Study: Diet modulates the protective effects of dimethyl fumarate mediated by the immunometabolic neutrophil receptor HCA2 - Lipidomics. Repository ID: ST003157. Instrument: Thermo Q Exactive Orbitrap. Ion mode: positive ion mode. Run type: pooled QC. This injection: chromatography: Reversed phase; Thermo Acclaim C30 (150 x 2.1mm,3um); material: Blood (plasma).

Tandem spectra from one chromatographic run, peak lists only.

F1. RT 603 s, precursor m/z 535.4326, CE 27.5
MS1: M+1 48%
58.0853 21; 91.9501 63; 91.9549 28; 125.0765 24; 128.1124 27; 182.1419 25; 229.0718 24; 535.4334 100

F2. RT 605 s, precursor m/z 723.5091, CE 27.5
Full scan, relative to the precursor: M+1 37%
55.0288 6; 57.0698 2; 60.0554 10; 439.2047 16; 495.2672 100; 551.3301 81; 607.3933 36; 663.4551 7

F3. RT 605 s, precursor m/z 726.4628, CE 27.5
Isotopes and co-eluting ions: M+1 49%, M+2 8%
685.4379 100; 726.4650 4

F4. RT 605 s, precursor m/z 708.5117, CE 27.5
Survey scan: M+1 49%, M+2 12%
57.0607 8; 71.0785 9; 90.1186 8; 91.1251 8; 91.9474 18; 91.9538 33; 170.0529 10; 184.0733 14; 225.8710 11; 439.2036 20; 495.2696 100; 551.3293 94; 601.9479 14; 607.3922 65; 663.4589 22

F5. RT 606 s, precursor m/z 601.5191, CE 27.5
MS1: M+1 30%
79.9006 29; 81.0702 36; 91.9510 100; 150.8805 32; 214.9783 32; 423.7059 37

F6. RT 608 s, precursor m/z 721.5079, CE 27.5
59.0608 100; 91.9528 49; 184.0748 38; 240.1437 12; 244.0683 16; 403.4592 15

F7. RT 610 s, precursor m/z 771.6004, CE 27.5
86.0968 3; 87.1003 2; 91.9501 6; 184.0740 100; 185.0774 30; 186.0784 22; 187.0817 3

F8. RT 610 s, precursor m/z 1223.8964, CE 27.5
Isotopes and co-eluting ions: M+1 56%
86.0969 39; 91.9485 100; 91.9544 86; 146.9822 54; 256.2729 46; 349.9393 44; 398.9127 46; 424.6664 47; 685.4408 85; 752.0540 62; 836.0581 45

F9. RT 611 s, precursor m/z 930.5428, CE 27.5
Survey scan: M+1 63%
86.0971 27; 91.9518 59; 146.9821 100; 458.1410 19; 611.5045 79; 644.8801 16; 735.4887 31; 881.7090 18; 889.9185 18

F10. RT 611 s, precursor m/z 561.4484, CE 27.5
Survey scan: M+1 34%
91.9480 20; 91.9540 35; 105.9579 12; 410.1702 14; 561.4470 100

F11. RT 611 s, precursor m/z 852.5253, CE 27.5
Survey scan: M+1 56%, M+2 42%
61.9532 17; 86.0966 36; 91.9492 76; 146.9826 100; 158.0232 19; 434.8117 21; 611.5010 42; 735.4921 45; 814.8369 21

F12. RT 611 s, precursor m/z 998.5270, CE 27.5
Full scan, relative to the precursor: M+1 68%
91.9484 96; 91.9542 93; 110.1066 50; 126.9481 41; 146.9824 100; 344.8642 49; 571.6826 48; 611.4993 97; 735.4890 100; 794.5695 87

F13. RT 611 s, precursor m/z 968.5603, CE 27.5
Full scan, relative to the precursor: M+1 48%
69.0867 18; 86.0968 39; 91.9502 100; 92.9874 20; 146.9823 81; 400.7495 25; 441.8385 25; 649.5141 58; 755.5262 32; 773.5096 37

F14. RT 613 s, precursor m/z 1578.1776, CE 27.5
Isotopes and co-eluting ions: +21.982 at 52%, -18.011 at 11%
146.9819 15; 175.3469 4; 184.0739 100; 191.1288 3; 198.0899 6; 204.9025 3; 220.7883 4; 241.9168 4; 339.5219 4; 397.9442 4; 536.4938 5; 611.5071 10; 623.5043 17; 694.0789 5; 735.5004 5; 747.5056 9; 806.5726 6

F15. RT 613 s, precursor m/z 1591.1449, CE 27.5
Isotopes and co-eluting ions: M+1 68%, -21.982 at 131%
113.1436 8; 146.9821 60; 158.0952 10; 184.0736 39; 229.6594 10; 623.5061 100; 624.5089 55; 747.5008 50; 748.5032 24; 806.5631 22; 807.5650 32; 1091.9379 18

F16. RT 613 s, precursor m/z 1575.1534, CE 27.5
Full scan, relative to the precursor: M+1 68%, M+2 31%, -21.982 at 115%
118.3938 20; 146.9820 88; 155.1890 23; 184.0741 44; 342.6700 33; 410.2806 35; 623.5053 100; 624.5062 57; 731.4989 52; 806.5627 49; 844.0205 38

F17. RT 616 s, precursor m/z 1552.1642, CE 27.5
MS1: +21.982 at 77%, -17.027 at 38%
146.9825 3; 154.7188 3; 158.8070 3; 165.7598 4; 184.0740 100; 245.7486 4; 288.8514 4; 314.7322 5; 447.4405 4; 451.4011 5; 612.5325 5; 623.5096 6

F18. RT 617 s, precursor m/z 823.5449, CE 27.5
86.0967 10; 91.9497 6; 162.9565 9; 184.0740 100; 185.0771 13; 784.3207 2

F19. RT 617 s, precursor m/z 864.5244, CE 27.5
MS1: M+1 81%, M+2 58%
64.0733 7; 86.0969 42; 91.9520 38; 146.9823 75; 184.0740 21; 415.4555 8; 444.8596 11; 613.5082 16; 623.5063 100; 702.0787 9; 747.4930 32; 806.5601 21

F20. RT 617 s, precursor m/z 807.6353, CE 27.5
57.0704 3; 71.0859 3; 81.0701 3; 86.0967 41; 87.0999 5; 91.9486 2; 93.0702 2; 95.0858 3; 109.1016 2; 146.9823 100; 147.9856 4; 184.0739 27; 313.2747 9; 314.2780 5; 491.2549 3; 492.2542 3; 601.5226 3; 602.5240 12; 623.5021 14; 624.5063 96; 748.5018 14

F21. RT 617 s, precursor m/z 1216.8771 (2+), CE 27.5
175.5527 36; 177.7282 39; 180.1645 40; 623.5030 72; 649.5145 83; 806.5815 100; 807.5784 87; 816.6018 66; 961.4664 65; 1561.7858 78

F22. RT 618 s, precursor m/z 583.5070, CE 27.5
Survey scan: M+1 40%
69.0339 60; 91.9484 42; 91.9533 100; 93.0701 81; 107.0858 67; 136.1811 40; 535.9091 46

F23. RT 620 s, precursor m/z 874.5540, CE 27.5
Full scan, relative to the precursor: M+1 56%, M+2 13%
86.0967 30; 91.9501 6; 146.9823 55; 162.9562 2; 313.2747 6; 491.2539 3; 601.5231 10; 623.5029 100; 747.4958 31; 806.5684 18

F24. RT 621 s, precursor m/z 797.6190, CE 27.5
86.0967 5; 91.9513 5; 146.9824 5; 184.0739 100; 185.0777 22; 186.0781 12

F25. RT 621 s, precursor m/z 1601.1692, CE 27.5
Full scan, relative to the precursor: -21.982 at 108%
113.4754 21; 133.8535 25; 137.5893 28; 146.4488 28; 146.9821 100; 173.9269 38; 239.8042 35; 241.6322 35; 503.7117 54; 623.5083 81; 624.5069 56; 673.5193 59

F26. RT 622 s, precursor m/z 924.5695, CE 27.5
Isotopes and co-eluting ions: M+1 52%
86.0967 26; 91.9524 7; 146.9823 40; 513.2380 3; 651.5394 10; 673.5192 100; 797.5116 30; 856.5859 15

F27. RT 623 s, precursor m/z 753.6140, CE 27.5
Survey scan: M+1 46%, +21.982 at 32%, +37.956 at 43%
86.0968 13; 91.9509 2; 146.9823 9; 184.0740 100; 570.5241 36; 694.5165 12

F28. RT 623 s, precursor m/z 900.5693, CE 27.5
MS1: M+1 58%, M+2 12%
86.0966 30; 91.9508 18; 125.8680 4; 146.9823 51; 339.2915 5; 359.8849 5; 423.0430 4; 627.5312 12; 649.5200 100; 674.8794 5; 751.9933 5; 773.5128 30; 832.5833 19

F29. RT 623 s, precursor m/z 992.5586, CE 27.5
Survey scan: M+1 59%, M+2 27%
86.0970 21; 91.9495 36; 91.9558 13; 146.9825 32; 188.1637 6; 285.3350 6; 378.3465 6; 451.3107 6; 651.5393 8; 673.5208 100; 736.5802 6; 764.8495 6; 797.5124 32; 813.1480 6; 845.8139 6; 856.5768 15

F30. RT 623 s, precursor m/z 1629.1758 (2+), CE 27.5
244.0529 13; 256.0591 14; 278.0542 12; 300.5295 14; 342.8519 13; 438.6780 14; 611.5078 17; 612.5165 22; 649.5209 18; 673.5200 100; 674.5250 41; 735.5012 23; 795.5806 16; 797.5087 62; 798.5118 21; 806.5680 21; 856.4324 19; 856.5922 38; 857.5900 26; 1322.1512 17
